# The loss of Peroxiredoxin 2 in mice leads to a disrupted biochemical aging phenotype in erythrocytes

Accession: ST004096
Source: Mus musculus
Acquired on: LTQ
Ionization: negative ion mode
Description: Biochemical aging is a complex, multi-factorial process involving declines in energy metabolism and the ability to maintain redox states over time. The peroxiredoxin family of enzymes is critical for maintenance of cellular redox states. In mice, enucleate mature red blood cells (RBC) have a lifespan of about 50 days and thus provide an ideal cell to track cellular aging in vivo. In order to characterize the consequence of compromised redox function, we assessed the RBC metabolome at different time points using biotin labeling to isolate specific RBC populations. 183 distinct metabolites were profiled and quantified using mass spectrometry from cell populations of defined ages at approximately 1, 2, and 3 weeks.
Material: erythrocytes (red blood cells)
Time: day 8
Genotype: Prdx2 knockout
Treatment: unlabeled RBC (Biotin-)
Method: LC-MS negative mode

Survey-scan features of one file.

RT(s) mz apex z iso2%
255 590.8 9.7e2 - -
256 327.2 2.0e3 - -
256 500.8 1.4e3 - -
256 140.2 1.3e3 - -
256 456.5 1.5e3 - -
256 351.1 1.4e3 - -
256 247.1 1.2e3 - -
256 455.4 1.1e3 - -
256 468.3 1.1e3 - -
256 516.1 1.0e3 - -
256 451.4 9.3e2 - -
257 253.2 1.1e4 - -
257 196.1 1.7e3 - -
257 435.5 1.5e3 - -
257 373.8 1.4e3 - -
257 524.7 1.4e3 - -
257 409.5 1.2e3 - -
257 336.9 1.1e3 - -
257 354.5 1.1e3 - -
257 366.8 1.0e3 - -
257 307.1 9.9e2 - -
257 434.5 9.9e2 - -
257 338.1 9.5e2 - -
257 342.6 1.6e3 - -
257 424.5 1.3e3 - -
257 472.6 1.3e3 - -
257 476.7 1.2e3 - -
257 315.2 1.1e3 - -
257 197.1 4.2e3 - -
257 105.8 2.4e3 - -
257 398.6 1.6e3 - -
257 348.1 1.4e3 - -
257 442.6 1.3e3 1 -
257 387.6 1.3e3 - -
257 388.3 1.1e3 - -
257 246.2 1.1e3 - -
257 613.4 9.5e2 - -
257 584.8 9.5e2 - -
258 454.8 1.4e3 - -
258 471.6 1.1e3 - -
258 546.5 1.1e3 - -
258 291.1 9.9e2 - -
258 457.9 9.7e2 - -
258 486.0 9.6e2 - -
258 394.6 9.6e2 - -
258 417.7 2.2e3 - -
258 462.7 1.6e3 - -
258 399.4 1.4e3 - -
258 407.7 1.4e3 - -
258 367.5 1.4e3 - -
258 501.5 1.4e3 - -
258 454.2 1.3e3 - -
258 409.1 1.3e3 - -
258 382.3 1.1e3 - -
258 518.4 1.1e3 1 -
258 564.0 1.1e3 - -
258 339.7 1.0e3 - -
259 329.4 2.0e3 - -
259 350.0 1.5e3 - -
259 373.6 1.4e3 - -
259 636.1 1.3e3 - -
259 404.3 1.1e3 - -
259 439.4 1.1e3 - -
259 390.9 1.1e3 - -
259 352.7 9.4e2 - -
259 665.9 9.4e2 - -
259 236.2 9.3e2 - -
259 127.2 4.5e3 - -
259 401.0 1.9e3 - -
259 524.4 1.6e3 1 -
259 414.5 1.5e3 - -
259 338.4 1.3e3 - -
260 484.6 1.7e3 - -
260 341.0 1.2e3 - -
260 394.1 1.0e3 - -
260 300.4 1.0e3 - -
260 294.2 1.0e3 - -
260 310.3 9.9e2 - -
260 477.2 9.6e2 - -
260 416.2 5.1e3 - -
260 328.6 2.2e3 - -
260 222.2 1.6e3 - -
260 376.6 1.5e3 - -
260 482.6 1.4e3 - -
260 303.1 1.3e3 - -
260 478.6 1.2e3 - -
260 216.3 1.2e3 - -
261 311.8 2.1e3 - -
261 480.4 1.7e3 - -
261 301.1 1.6e3 - -
261 365.3 1.2e3 - -
261 344.6 1.2e3 - -
261 413.9 1.0e3 - -
261 472.6 1.0e3 - -
261 429.2 9.8e2 - -
261 539.4 9.6e2 - -
261 261.2 3.5e3 - -
261 396.6 1.8e3 - -
261 350.5 1.6e3 - -
261 315.7 1.2e3 - -
261 468.1 1.0e3 - -
261 265.3 9.7e2 - -
261 634.5 9.6e2 - -
262 363.2 1.3e3 - -
262 371.1 1.1e3 - -
262 544.3 9.8e2 - -
262 250.2 3.2e3 - -
262 548.1 2.3e3 - -
262 474.3 1.7e3 - -
262 484.1 1.1e3 - -
262 653.2 1.1e3 - -
262 248.1 2.6e3 - -
262 140.5 1.6e3 - -
262 378.5 1.4e3 - -
262 509.4 1.1e3 - -
262 700.1 9.7e2 - -
263 534.2 9.9e3 1 8
263 617.6 3.1e3 1 -
263 264.5 1.7e3 - -
263 555.7 1.7e3 1 -
263 640.9 1.5e3 - -
263 326.9 1.2e3 - -
263 540.0 1.2e3 - -
263 228.3 5.9e3 - -
263 639.5 2.2e3 - -
263 462.4 1.2e3 - -
263 400.3 1.1e3 - -
263 378.9 9.3e2 - -
264 259.2 1.9e3 - -
264 293.2 1.7e3 - -
264 226.3 1.7e3 - -
264 367.6 1.6e3 - -
264 308.5 1.3e3 - -
264 368.8 9.9e2 - -
264 440.5 3.7e3 1 -
264 374.9 3.0e3 1 -
264 327.8 1.4e3 - -
264 468.4 1.2e3 - -
264 408.0 1.2e3 - -
264 435.5 1.1e3 - -
264 385.5 1.0e3 - -
264 491.4 9.3e2 - -
265 313.0 5.7e3 - -
265 374.7 4.6e3 - -
265 356.6 4.4e3 - -
265 328.8 2.1e3 - -
265 416.7 2.1e3 - -
265 476.8 1.2e3 - -
265 437.3 1.1e3 - -
265 448.4 1.0e3 - -
265 602.5 1.0e3 - -
265 355.0 1.0e3 - -
265 438.7 9.5e2 - -
265 370.6 2.0e3 - -
265 480.3 1.4e3 - -
265 453.4 1.2e3 - -
265 338.1 1.2e3 - -
266 206.2 5.6e3 - -
266 330.5 2.3e3 - -
266 414.9 1.8e3 - -
266 377.0 1.3e3 - -
266 566.1 1.0e3 - -
266 454.9 9.8e2 - -
266 525.2 9.3e2 - -
266 472.0 1.1e3 - -
266 492.4 9.6e2 - -
266 482.9 9.3e2 - -
267 193.1 2.3e3 - -
267 285.3 2.3e3 - -
267 347.2 1.0e4 - -
267 431.9 6.0e3 1 -
267 515.7 3.2e3 - -
267 332.4 2.7e3 - -
267 252.0 1.4e3 - -
267 218.3 1.2e3 - -
267 621.7 1.0e3 - -
267 361.9 1.4e4 1 -
267 257.2 3.8e3 - -
267 537.6 2.5e3 - -
267 250.2 2.2e3 - -
267 331.7 2.0e3 - -
267 268.2 1.3e3 - -
267 634.2 1.2e3 - -
267 351.1 1.2e3 - -
267 453.9 1.2e3 - -
267 289.0 9.9e2 - -
267 635.1 9.9e2 - -
268 361.4 3.3e3 - -
268 515.1 1.8e3 - -
268 325.3 1.6e3 - -
268 431.2 1.5e3 - -
268 174.4 1.4e3 - -
268 304.5 1.1e3 - -
268 385.0 1.0e3 - -
268 239.1 4.6e3 - -
268 472.2 2.3e3 - -
268 577.6 1.4e3 - -
268 315.2 1.3e3 - -
268 476.2 9.9e2 - -
268 643.4 9.7e2 - -
